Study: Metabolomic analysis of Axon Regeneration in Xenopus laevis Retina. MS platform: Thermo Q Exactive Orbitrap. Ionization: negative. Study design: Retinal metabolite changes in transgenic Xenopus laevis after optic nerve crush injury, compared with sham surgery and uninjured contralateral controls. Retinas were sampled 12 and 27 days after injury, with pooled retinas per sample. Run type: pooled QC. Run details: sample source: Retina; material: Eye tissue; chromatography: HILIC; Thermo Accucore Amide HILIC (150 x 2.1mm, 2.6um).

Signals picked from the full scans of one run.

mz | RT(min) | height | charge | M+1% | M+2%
257.826 | 4.77 | 8.2e3 | - | - | -
166.923 | 4.77 | 8.1e3 | - | - | -
309.958 | 4.77 | 7.1e3 | - | - | -
85.998 | 4.77 | 6.8e3 | - | - | -
239.760 | 4.77 | 6.8e3 | - | - | -
222.829 | 4.77 | 6.5e3 | - | - | -
129.055 | 4.77 | 5.8e3 | - | - | -
180.899 | 4.79 | 4.6e4 | - | - | -
158.978 | 4.79 | 4.6e4 | - | - | -
179.841 | 4.79 | 3.4e4 | - | - | -
171.870 | 4.79 | 2.9e4 | - | - | -
197.815 | 4.79 | 1.8e4 | - | - | -
789.386 | 4.79 | 1.6e4 | - | - | -
181.838 | 4.79 | 1.3e4 | - | - | -
87.711 | 4.79 | 1.0e4 | - | - | -
87.710 | 4.79 | 9.9e3 | - | - | -
993.356 | 4.79 | 8.8e3 | - | - | -
94.989 | 4.79 | 7.4e3 | - | - | -
199.834 | 4.79 | 6.5e3 | - | - | -
424.211 | 4.79 | 6.3e3 | - | - | -
87.711 | 4.79 | 6.2e3 | - | - | -
107.993 | 4.81 | 5.1e4 | - | - | -
180.972 | 4.81 | 4.6e4 | - | - | -
92.927 | 4.81 | 3.3e4 | - | - | -
454.676 | 4.81 | 9.9e3 | - | - | -
442.682 | 4.81 | 9.1e3 | - | - | -
191.854 | 4.81 | 8.3e3 | - | - | -
173.867 | 4.81 | 7.1e3 | - | - | -
321.103 | 4.81 | 7.0e3 | - | - | -
195.825 | 4.83 | 5.1e3 | - | - | -
102.956 | 4.84 | 3.3e4 | - | - | -
125.872 | 4.84 | 1.4e4 | - | - | -
195.736 | 4.84 | 1.1e4 | - | - | -
197.817 | 4.84 | 9.2e3 | - | - | -
208.839 | 4.84 | 7.0e3 | - | - | -
87.708 | 4.84 | 6.8e3 | - | - | -
223.849 | 4.86 | 9.5e4 | - | - | -
190.928 | 4.86 | 6.2e4 | - | - | -
179.841 | 4.86 | 4.4e4 | - | - | -
265.851 | 4.86 | 3.5e4 | - | - | -
267.848 | 4.86 | 2.4e4 | - | - | -
94.924 | 4.86 | 2.3e4 | - | - | -
157.862 | 4.86 | 2.3e4 | - | - | -
129.975 | 4.86 | 1.7e4 | - | - | -
225.846 | 4.86 | 1.5e4 | - | - | -
170.943 | 4.86 | 1.4e4 | - | - | -
126.979 | 4.86 | 9.4e3 | - | - | -
316.948 | 4.86 | 8.2e3 | - | - | -
229.884 | 4.86 | 8.1e3 | - | - | -
118.930 | 4.86 | 7.5e3 | - | - | -
121.943 | 4.86 | 5.6e3 | - | - | -
92.927 | 4.91 | 3.7e4 | - | - | -
239.913 | 4.91 | 4.9e3 | - | - | -
789.405 | 4.93 | 9.6e3 | - | - | -
270.065 | 4.95 | 5.9e3 | - | - | -
285.908 | 4.97 | 7.7e3 | - | - | -
486.068 | 4.97 | 5.1e3 | - | - | -
87.714 | 5.00 | 8.8e3 | - | - | -
413.650 | 5.02 | 1.0e5 | - | - | -
163.839 | 5.02 | 1.0e5 | - | - | -
437.687 | 5.02 | 9.6e4 | - | - | -
190.928 | 5.02 | 9.6e4 | - | - | -
172.867 | 5.02 | 8.0e4 | - | - | -
223.849 | 5.02 | 7.9e4 | - | - | -
415.647 | 5.02 | 7.8e4 | - | - | -
180.899 | 5.02 | 7.5e4 | - | - | -
467.715 | 5.02 | 7.4e4 | - | - | -
189.857 | 5.02 | 6.8e4 | - | - | -
179.841 | 5.02 | 5.4e4 | - | - | -
203.844 | 5.02 | 5.1e4 | - | - | -
189.931 | 5.02 | 5.0e4 | - | - | -
180.972 | 5.02 | 4.7e4 | - | - | -
173.084 | 5.02 | 4.4e4 | - | - | -
409.656 | 5.02 | 4.2e4 | - | - | -
161.849 | 5.02 | 4.2e4 | - | - | -
199.799 | 5.02 | 3.9e4 | - | - | -
163.846 | 5.02 | 3.9e4 | - | - | -
195.816 | 5.02 | 3.5e4 | - | - | -
265.851 | 5.02 | 3.1e4 | - | - | -
465.719 | 5.02 | 3.0e4 | - | - | -
231.931 | 5.02 | 2.9e4 | - | - | -
248.960 | 5.02 | 2.8e4 | - | - | -
267.848 | 5.02 | 2.2e4 | - | - | -
182.896 | 5.02 | 2.0e4 | - | - | -
94.003 | 5.02 | 1.9e4 | - | - | -
126.880 | 5.02 | 1.8e4 | - | - | -
217.860 | 5.02 | 1.8e4 | - | - | -
164.926 | 5.02 | 1.8e4 | - | - | -
416.608 | 5.02 | 1.7e4 | - | - | -
181.838 | 5.02 | 1.5e4 | - | - | -
316.948 | 5.02 | 1.5e4 | - | - | -
146.938 | 5.02 | 1.4e4 | - | - | -
165.843 | 5.02 | 1.4e4 | - | - | -
204.943 | 5.02 | 1.3e4 | - | - | -
221.842 | 5.02 | 1.3e4 | - | - | -
420.602 | 5.02 | 1.2e4 | - | - | -
435.692 | 5.02 | 1.2e4 | - | - | -
191.854 | 5.02 | 1.2e4 | - | - | -
195.784 | 5.02 | 1.2e4 | - | - | -
452.680 | 5.02 | 1.1e4 | - | - | -
170.943 | 5.02 | 1.0e4 | - | - | -
184.886 | 5.02 | 9.0e3 | - | - | -
127.869 | 5.02 | 8.9e3 | - | - | -
247.890 | 5.02 | 8.3e3 | - | - | -
260.816 | 5.02 | 8.1e3 | - | - | -
208.069 | 5.02 | 8.0e3 | - | - | -
293.089 | 5.02 | 7.9e3 | - | - | -
241.758 | 5.02 | 7.2e3 | - | - | -
237.861 | 5.02 | 6.4e3 | - | - | -
219.090 | 5.02 | 6.2e3 | - | - | -
239.760 | 5.02 | 6.1e3 | - | - | -
312.973 | 5.02 | 5.9e3 | - | - | -
475.704 | 5.02 | 5.9e3 | - | - | -
141.867 | 5.02 | 5.2e3 | - | - | -
298.943 | 5.02 | 4.7e3 | - | - | -
186.103 | 5.04 | 9.4e4 | - | - | -
411.653 | 5.04 | 9.1e4 | 1 | 6 | -
125.899 | 5.04 | 8.5e4 | - | - | -
469.712 | 5.04 | 7.9e4 | - | - | -
138.859 | 5.04 | 7.0e4 | - | - | -
195.815 | 5.04 | 7.0e4 | - | - | -
195.806 | 5.04 | 5.6e4 | - | - | -
471.710 | 5.04 | 5.2e4 | - | - | -
125.898 | 5.04 | 5.1e4 | - | - | -
221.800 | 5.04 | 3.9e4 | - | - | -
172.091 | 5.04 | 3.0e4 | - | - | -
223.798 | 5.04 | 2.9e4 | 1 | 22 | 55
417.644 | 5.04 | 2.6e4 | - | - | -
473.707 | 5.04 | 2.3e4 | - | - | -
172.083 | 5.04 | 2.3e4 | - | - | -
165.836 | 5.04 | 2.1e4 | - | - | -
418.605 | 5.04 | 1.9e4 | - | - | -
156.056 | 5.04 | 1.9e4 | - | - | -
195.782 | 5.04 | 1.8e4 | - | - | -
195.838 | 5.04 | 1.5e4 | - | - | -
195.818 | 5.04 | 1.4e4 | - | - | -
195.884 | 5.04 | 1.0e4 | - | - | -
199.775 | 5.04 | 9.5e3 | - | - | -
142.896 | 5.04 | 9.1e3 | - | - | -
199.835 | 5.04 | 8.2e3 | - | - | -
185.865 | 5.04 | 7.8e3 | - | - | -
199.832 | 5.04 | 7.8e3 | - | - | -
258.916 | 5.04 | 7.1e3 | - | - | -
238.858 | 5.04 | 7.0e3 | - | - | -
419.641 | 5.04 | 6.8e3 | - | - | -
129.988 | 5.04 | 6.6e3 | - | - | -
248.887 | 5.04 | 6.1e3 | - | - | -
168.875 | 5.04 | 6.1e3 | - | - | -
169.833 | 5.04 | 6.0e3 | - | - | -
432.096 | 5.04 | 5.7e3 | - | - | -
301.863 | 5.04 | 5.6e3 | - | - | -
91.876 | 5.04 | 5.5e3 | - | - | -
172.110 | 5.04 | 5.3e3 | - | - | -
275.824 | 5.04 | 5.2e3 | - | - | -
194.924 | 5.04 | 4.7e3 | - | - | -
210.931 | 5.05 | 8.7e3 | - | - | -
789.426 | 5.05 | 7.6e3 | - | - | -
208.934 | 5.07 | 2.2e4 | - | - | -
104.953 | 5.09 | 1.3e4 | - | - | -
82.953 | 5.11 | 8.8e4 | - | - | -
160.838 | 5.11 | 1.4e4 | - | - | -
156.056 | 5.11 | 8.6e3 | - | - | -
173.093 | 5.11 | 5.1e3 | - | - | -
195.800 | 5.12 | 6.7e3 | - | - | -
170.870 | 5.18 | 1.0e5 | - | - | -
200.805 | 5.18 | 1.0e5 | - | - | -
187.860 | 5.18 | 8.9e4 | - | - | -
186.103 | 5.18 | 6.9e4 | - | - | -
138.859 | 5.18 | 6.5e4 | - | - | -
162.981 | 5.18 | 6.3e4 | - | - | -
189.857 | 5.18 | 5.5e4 | - | - | -
190.928 | 5.18 | 5.0e4 | - | - | -
180.899 | 5.18 | 4.4e4 | - | - | -
199.800 | 5.18 | 3.5e4 | - | - | -
173.084 | 5.18 | 3.3e4 | - | - | -
172.091 | 5.18 | 2.2e4 | - | - | -
92.927 | 5.18 | 2.2e4 | - | - | -
307.960 | 5.18 | 1.8e4 | - | - | -
135.970 | 5.18 | 1.8e4 | - | - | -
128.877 | 5.18 | 1.6e4 | - | - | -
256.822 | 5.18 | 1.3e4 | - | - | -
246.125 | 5.18 | 1.3e4 | - | - | -
174.864 | 5.18 | 1.2e4 | - | - | -
94.003 | 5.18 | 1.2e4 | - | - | -
112.998 | 5.18 | 1.2e4 | - | - | -
434.579 | 5.18 | 1.1e4 | - | - | -
231.071 | 5.18 | 1.1e4 | - | - | -
146.938 | 5.18 | 1.1e4 | - | - | -
199.811 | 5.18 | 1.1e4 | - | - | -
432.582 | 5.18 | 1.0e4 | - | - | -
119.946 | 5.18 | 9.7e3 | - | - | -
244.095 | 5.18 | 8.5e3 | - | - | -
156.056 | 5.18 | 8.3e3 | - | - | -
309.958 | 5.18 | 6.7e3 | - | - | -
311.169 | 5.18 | 6.6e3 | - | - | -
87.715 | 5.18 | 5.3e3 | - | - | -
172.940 | 5.18 | 5.1e3 | - | - | -
140.985 | 5.18 | 5.0e3 | - | - | -
183.919 | 5.18 | 5.0e3 | - | - | -
240.855 | 5.18 | 4.8e3 | - | - | -
